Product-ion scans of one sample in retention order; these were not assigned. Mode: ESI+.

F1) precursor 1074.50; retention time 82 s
800.5057 73
1052.3909 64
1054.4110 78
1056.3865 62
1058.4032 69
1062.4340 82
1064.4208 100
1066.4141 76
1070.4269 64
1072.4340 85

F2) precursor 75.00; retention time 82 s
53.0161 3
56.0484 2
58.0657 8
59.0596 100
60.0626 5
61.0375 24
64.0158 3
69.0446 2
70.0656 3
72.0798 6

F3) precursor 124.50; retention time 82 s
58.0648 94
59.0720 36
60.0800 18
80.9473 52
82.9446 20
84.0442 16
90.9757 11
96.0779 34
104.1057 34
118.0857 100

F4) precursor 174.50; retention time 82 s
60.0554 15
70.0650 97
80.9470 100
82.9441 39
90.9755 27
110.0706 26
116.0696 30
118.0860 15
130.0939 21
156.0400 25

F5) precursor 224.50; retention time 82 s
80.9463 82
82.9432 31
90.9753 33
96.9199 18
140.0667 8
158.9629 9
191.0387 20
203.0502 100
204.0543 31
205.0644 26

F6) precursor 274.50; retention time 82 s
80.9479 100
82.9454 34
90.9773 14
96.9224 15
118.0871 13
140.0696 20
203.0539 54
206.8958 12
216.9243 16
221.0199 28

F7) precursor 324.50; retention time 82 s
80.9480 86
82.9452 31
140.0689 96
191.0419 42
203.0538 100
206.8954 27
208.8923 20
216.9236 52
218.9206 24
280.0937 23

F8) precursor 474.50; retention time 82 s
80.9482 36
191.0418 51
198.8629 31
206.8950 42
208.8914 33
216.9232 100
218.9210 45
226.9527 32
254.8254 31
256.8220 50

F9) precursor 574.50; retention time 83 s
191.0399 45
206.8924 45
208.8903 30
216.9224 100
218.9192 30
226.9502 31
254.8222 41
256.8197 55
264.8514 29
392.7950 29

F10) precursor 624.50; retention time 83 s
191.0394 54
206.8922 38
216.9218 100
218.9184 31
226.9497 46
254.8224 66
256.8195 69
258.8160 37
382.7647 38
392.7921 32

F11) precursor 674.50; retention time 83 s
191.0410 62
203.0526 63
206.8935 33
216.9234 100
218.9203 34
226.9520 52
232.8971 32
254.8237 47
256.8212 51
430.6953 28

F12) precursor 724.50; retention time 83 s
191.0413 37
203.0539 96
216.9232 100
219.0282 36
226.9524 46
232.8983 32
256.8205 27
392.7970 27
704.6442 26
712.6714 36

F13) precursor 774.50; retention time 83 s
191.0418 50
203.0529 75
216.9230 100
226.9522 54
256.8205 41
430.6940 43
664.5199 42
760.5986 49
762.6038 62
772.6317 54

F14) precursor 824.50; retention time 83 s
216.9218 100
802.4941 98
804.4941 66
808.5123 94
810.5242 91
812.5261 79
814.5164 72
818.5565 76
820.5620 70
822.5483 67

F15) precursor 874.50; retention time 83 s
216.9216 100
226.9495 72
782.4409 79
792.4664 79
798.4721 67
800.4948 90
802.4944 83
808.5265 81
810.5218 65
812.5253 76

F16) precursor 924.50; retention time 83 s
216.9222 65
790.4709 66
792.4686 73
800.4977 100
802.5021 82
804.4918 68
806.4938 74
808.5046 87
812.5287 72
910.5892 62

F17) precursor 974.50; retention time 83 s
203.0530 96
780.4485 88
782.4398 100
784.4350 75
790.4736 87
794.4608 86
796.4349 80
954.5322 81
956.5294 97
966.5414 80

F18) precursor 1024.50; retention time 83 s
780.4376 81
782.4376 81
1002.4218 83
1006.4647 100
1008.4376 96
1012.4593 88
1014.4879 85
1016.4811 80
1018.4581 84
1020.4597 94

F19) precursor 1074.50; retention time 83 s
800.4944 76
1052.3929 83
1054.3979 93
1056.3790 85
1060.3877 94
1062.4305 73
1064.4238 100
1066.4098 92
1068.4154 89
1070.4299 85

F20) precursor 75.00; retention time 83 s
53.0016 3
58.0632 9
59.0588 100
60.0611 5
61.0384 21
64.0143 3
67.0239 2
69.0312 4
70.0637 3
72.0791 3

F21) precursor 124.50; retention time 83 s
58.0648 95
59.0717 55
60.0800 26
80.9469 41
82.9440 14
84.0441 9
96.0773 28
104.1053 35
118.0845 100
119.0867 14

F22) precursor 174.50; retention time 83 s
70.0638 80
80.9461 100
82.9430 49
90.9750 28
110.0702 26
116.0692 22
118.0856 78
130.0961 18
140.0680 16
156.0407 20

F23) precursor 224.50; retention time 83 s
80.9472 61
82.9445 27
90.9763 23
96.9216 13
140.0687 9
158.9649 9
191.0420 23
203.0528 100
204.0575 30
205.0673 26

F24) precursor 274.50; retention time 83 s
80.9458 100
82.9431 35
90.9753 17
96.9206 16
104.9904 13
140.0669 37
203.0510 67
204.0558 14
216.9211 19
221.0181 15

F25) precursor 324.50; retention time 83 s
80.9460 82
82.9432 30
90.9750 20
134.0176 19
140.0661 66
191.0390 39
203.0509 100
206.8928 28
216.9222 49
218.9186 19

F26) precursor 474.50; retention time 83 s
80.9466 31
191.0390 48
196.8631 31
198.8596 33
206.8918 41
216.9199 100
218.9173 39
226.9490 34
254.8203 30
256.8178 53

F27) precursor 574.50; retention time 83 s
191.0391 53
206.8922 52
208.8907 32
216.9209 100
218.9188 35
254.8218 44
256.8193 58
258.8159 33
266.8486 32
392.7926 34

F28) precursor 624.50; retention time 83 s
191.0391 61
203.0514 38
206.8926 44
216.9221 100
226.9505 42
254.8223 67
256.8193 81
258.8164 40
266.8484 39
382.7670 42

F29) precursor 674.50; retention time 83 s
191.0403 57
203.0513 39
206.8932 34
216.9226 100
218.9193 37
226.9519 44
232.8961 31
254.8223 42
256.8203 49
392.7974 27

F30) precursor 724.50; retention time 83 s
191.0392 46
203.0524 76
216.9216 100
218.9197 29
226.9506 44
232.8962 30
382.7672 29
392.7931 29
712.6732 34
714.6727 28

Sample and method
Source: Homo sapiens
Instrument: TripleTOF 5600+
Method: SWATH positive mode
Clinical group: NASH with hepatocellular carcinoma
Material: serum
Data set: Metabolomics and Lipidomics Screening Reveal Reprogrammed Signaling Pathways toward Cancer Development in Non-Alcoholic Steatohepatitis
